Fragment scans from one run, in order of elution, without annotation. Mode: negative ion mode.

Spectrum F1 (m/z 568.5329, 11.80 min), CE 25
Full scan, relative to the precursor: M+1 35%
(301.902,999)  (464.949,760)  (148.001,615)  (288.694,551)  (120.936,540)

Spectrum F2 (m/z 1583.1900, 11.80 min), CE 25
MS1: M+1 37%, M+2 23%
(305.250,999)  (283.265,402)  (306.253,304)  (768.560,276)  (769.562,257)  (331.267,115)  (284.270,81)  (281.250,66)  (480.314,57)  (794.577,46)  (795.575,44)  (279.233,40)  (140.011,40)  (309.282,33)  (481.319,30)  (78.958,22)  (122.256,20)  (151.723,19)  (104.989,18)  (158.081,18)

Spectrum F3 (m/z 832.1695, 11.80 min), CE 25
(281.249,999)  (772.589,358)  (283.265,325)  (255.233,83)  (508.343,45)  (309.280,41)  (168.043,27)  (253.218,18)  (224.070,14)  (490.332,12)

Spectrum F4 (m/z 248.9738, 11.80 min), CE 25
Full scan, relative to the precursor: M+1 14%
(248.974,999)

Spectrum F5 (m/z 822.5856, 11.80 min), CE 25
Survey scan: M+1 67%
(281.250,999)  (283.265,394)  (772.590,379)  (303.234,351)  (311.297,136)  (255.232,76)  (358.286,72)  (168.043,51)  (309.280,49)  (138.156,40)  (151.030,39)  (184.907,38)

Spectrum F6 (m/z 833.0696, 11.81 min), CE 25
(281.249,999)  (283.265,332)  (773.592,210)  (772.589,197)  (282.253,195)  (255.233,96)  (284.270,57)  (309.281,45)  (508.344,38)  (168.043,26)  (253.219,18)  (224.069,16)  (301.946,15)  (256.238,13)  (310.285,12)  (509.339,11)

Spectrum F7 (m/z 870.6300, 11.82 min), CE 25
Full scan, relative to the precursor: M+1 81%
(319.266,999)  (810.603,600)  (305.250,511)  (283.265,360)  (355.266,315)  (363.329,175)  (112.985,110)  (426.904,109)  (349.139,109)  (754.800,100)  (407.924,100)  (86.947,96)  (211.188,85)

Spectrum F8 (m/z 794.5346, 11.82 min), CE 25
(331.265,999)  (305.250,520)  (283.265,410)  (309.281,165)  (279.234,66)  (281.249,57)  (140.011,55)  (480.311,46)  (726.549,46)  (307.265,41)  (196.037,40)  (506.328,27)  (287.275,24)  (462.300,17)  (303.233,12)  (78.958,12)

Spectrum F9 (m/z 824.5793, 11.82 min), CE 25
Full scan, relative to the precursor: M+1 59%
(281.250,999)  (253.218,353)  (307.265,317)  (335.296,309)  (309.280,196)  (363.329,195)  (772.588,141)  (283.265,81)  (168.042,61)  (255.234,52)  (774.601,38)  (293.249,37)  (304.238,37)  (446.479,35)  (471.367,33)  (87.877,29)

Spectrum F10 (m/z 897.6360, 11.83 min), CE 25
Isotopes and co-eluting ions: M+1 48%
(112.985,999)  (769.626,91)  (301.903,50)  (352.305,28)  (537.452,27)  (198.807,24)

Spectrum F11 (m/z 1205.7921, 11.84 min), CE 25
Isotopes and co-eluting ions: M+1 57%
(492.030,999)  (1012.784,977)  (217.791,849)  (167.833,838)

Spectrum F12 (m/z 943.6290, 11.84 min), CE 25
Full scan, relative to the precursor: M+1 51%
(943.635,999)  (89.024,362)  (361.314,343)  (101.024,305)  (241.014,259)  (283.266,220)  (113.024,204)  (619.589,160)  (158.978,153)  (119.034,148)  (217.810,136)  (297.040,122)  (116.003,108)  (89.005,107)  (452.204,106)  (199.892,97)

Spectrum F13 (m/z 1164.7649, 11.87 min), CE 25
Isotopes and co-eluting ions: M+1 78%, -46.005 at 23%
(1118.763,999)  (179.056,892)  (161.045,732)  (89.024,722)  (101.024,679)  (794.656,445)  (221.068,444)  (143.035,364)  (113.024,325)  (119.034,208)  (263.078,191)  (632.603,187)  (1053.488,158)  (87.008,141)  (288.289,124)

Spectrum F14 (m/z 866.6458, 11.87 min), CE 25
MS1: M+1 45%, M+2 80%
(255.234,999)  (806.623,634)  (331.266,540)  (329.250,144)  (333.282,82)  (492.349,57)  (283.265,56)  (301.951,52)  (568.398,42)  (285.259,40)  (359.294,35)  (550.393,30)  (281.250,28)  (305.250,28)  (168.043,24)  (695.101,22)  (78.958,20)  (94.869,18)  (146.084,18)  (117.059,16)

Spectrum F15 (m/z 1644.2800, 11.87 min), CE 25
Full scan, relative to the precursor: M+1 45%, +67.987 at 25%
(795.646,999)  (770.628,945)  (796.641,924)  (769.625,799)  (281.250,563)  (168.042,338)  (798.599,185)  (78.958,173)  (283.265,135)  (307.268,129)  (1575.280,127)  (105.602,122)  (577.576,107)  (391.619,95)  (90.283,92)

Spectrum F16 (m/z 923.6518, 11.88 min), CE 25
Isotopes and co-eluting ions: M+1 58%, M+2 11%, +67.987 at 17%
(112.985,999)  (795.639,100)  (266.643,24)  (113.917,24)  (105.214,23)  (83.218,20)

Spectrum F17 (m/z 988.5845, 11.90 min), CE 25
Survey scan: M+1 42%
(174.956,999)  (146.961,338)  (942.691,75)  (89.024,70)  (119.034,55)  (188.924,54)  (455.312,51)  (184.803,51)  (124.152,50)  (368.079,48)  (297.957,48)  (334.315,48)  (255.869,45)

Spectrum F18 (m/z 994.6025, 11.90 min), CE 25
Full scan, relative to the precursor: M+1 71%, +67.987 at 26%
(112.985,999)  (180.974,126)  (217.804,63)  (93.011,44)

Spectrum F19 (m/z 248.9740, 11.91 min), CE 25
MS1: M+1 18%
(248.974,999)  (112.985,41)  (88.963,5)

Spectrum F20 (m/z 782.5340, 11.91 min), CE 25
(305.250,999)  (281.250,848)  (333.281,539)  (307.265,289)  (319.265,278)  (714.548,273)  (293.250,219)  (321.282,86)  (295.264,81)  (283.265,80)  (309.281,67)  (494.364,58)  (450.302,43)  (297.281,41)  (466.334,35)  (253.219,33)  (347.296,30)  (476.355,29)  (279.233,27)  (301.906,26)  (140.012,25)  (78.958,24)

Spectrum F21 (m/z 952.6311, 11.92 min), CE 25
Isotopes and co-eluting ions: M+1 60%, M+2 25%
(112.985,999)  (290.557,32)  (111.187,31)  (301.994,30)  (156.917,29)

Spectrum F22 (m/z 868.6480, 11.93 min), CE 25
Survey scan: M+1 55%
(359.297,999)  (808.623,968)  (333.281,883)  (331.265,256)  (305.250,199)  (332.269,159)  (781.575,92)  (466.333,91)  (492.349,78)  (301.903,68)  (281.250,62)  (152.995,58)  (363.330,52)  (255.234,49)  (256.237,47)  (417.247,44)  (499.327,40)  (536.974,35)  (653.528,33)  (707.476,33)  (439.154,33)  (319.263,31)

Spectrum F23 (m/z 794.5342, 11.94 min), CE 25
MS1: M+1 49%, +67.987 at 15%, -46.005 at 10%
(307.265,999)  (726.547,453)  (279.235,349)  (305.249,341)  (281.249,254)  (331.265,245)  (303.233,211)  (283.265,159)  (321.282,120)  (309.280,112)  (436.286,95)  (301.905,47)  (140.011,42)  (418.275,41)  (744.582,41)  (480.311,33)  (311.297,30)  (249.842,22)  (243.136,20)  (247.103,19)  (93.884,18)

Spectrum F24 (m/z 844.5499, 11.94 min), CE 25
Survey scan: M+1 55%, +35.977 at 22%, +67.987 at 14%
(329.250,999)  (776.563,441)  (784.609,365)  (281.249,301)  (285.260,206)  (464.316,183)  (306.253,167)  (295.265,119)  (305.250,95)  (757.570,93)  (334.286,87)  (78.958,62)  (337.310,61)  (333.280,60)  (283.264,60)  (152.995,55)  (335.291,53)  (307.258,50)  (446.306,42)  (284.269,39)  (301.218,38)  (783.619,34)

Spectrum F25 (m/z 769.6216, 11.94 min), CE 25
(769.631,999)  (305.250,723)  (306.253,610)  (168.043,375)  (283.266,270)  (284.269,188)  (78.958,167)  (281.250,107)  (309.282,51)  (481.320,40)  (480.316,39)  (140.012,37)  (196.039,32)  (322.286,25)  (282.254,23)  (321.284,19)  (307.267,16)  (281.282,13)  (293.250,13)  (301.905,12)  (294.254,12)  (701.227,12)

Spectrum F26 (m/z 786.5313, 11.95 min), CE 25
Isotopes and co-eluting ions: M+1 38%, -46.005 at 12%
(269.250,999)  (281.250,689)  (255.234,678)  (309.281,434)  (283.265,258)  (297.281,212)  (718.540,209)  (168.043,43)  (224.070,41)  (522.356,37)  (534.358,36)  (241.217,34)  (255.203,33)  (480.313,30)  (196.038,21)  (715.238,19)  (141.089,19)  (382.811,19)  (137.957,17)  (281.276,16)

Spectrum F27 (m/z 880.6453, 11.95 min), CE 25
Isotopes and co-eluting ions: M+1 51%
(281.250,999)  (329.250,875)  (744.558,596)  (820.630,393)  (283.264,362)  (309.281,138)  (255.233,99)  (112.985,86)  (402.204,82)  (191.112,77)

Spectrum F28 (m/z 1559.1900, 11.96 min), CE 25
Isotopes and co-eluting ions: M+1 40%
(281.250,999)  (283.265,385)  (745.566,270)  (282.253,259)  (309.282,229)  (744.557,228)  (255.235,161)  (284.268,85)  (480.311,84)  (256.238,63)  (310.286,56)  (103.988,45)  (772.354,44)  (719.290,43)  (899.857,42)  (165.826,39)  (743.801,38)  (78.338,36)  (91.172,36)  (197.944,34)

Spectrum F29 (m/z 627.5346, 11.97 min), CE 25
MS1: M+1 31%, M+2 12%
(213.517,999)  (561.060,280)  (149.050,274)  (128.216,262)  (81.764,260)  (113.820,259)

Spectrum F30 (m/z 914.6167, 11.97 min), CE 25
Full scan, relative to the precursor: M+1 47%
(112.985,999)  (89.067,75)  (353.869,61)  (148.832,53)  (319.391,50)

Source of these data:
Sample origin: Homo sapiens
Acquired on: ABI Sciex 6600 TripleTOF
This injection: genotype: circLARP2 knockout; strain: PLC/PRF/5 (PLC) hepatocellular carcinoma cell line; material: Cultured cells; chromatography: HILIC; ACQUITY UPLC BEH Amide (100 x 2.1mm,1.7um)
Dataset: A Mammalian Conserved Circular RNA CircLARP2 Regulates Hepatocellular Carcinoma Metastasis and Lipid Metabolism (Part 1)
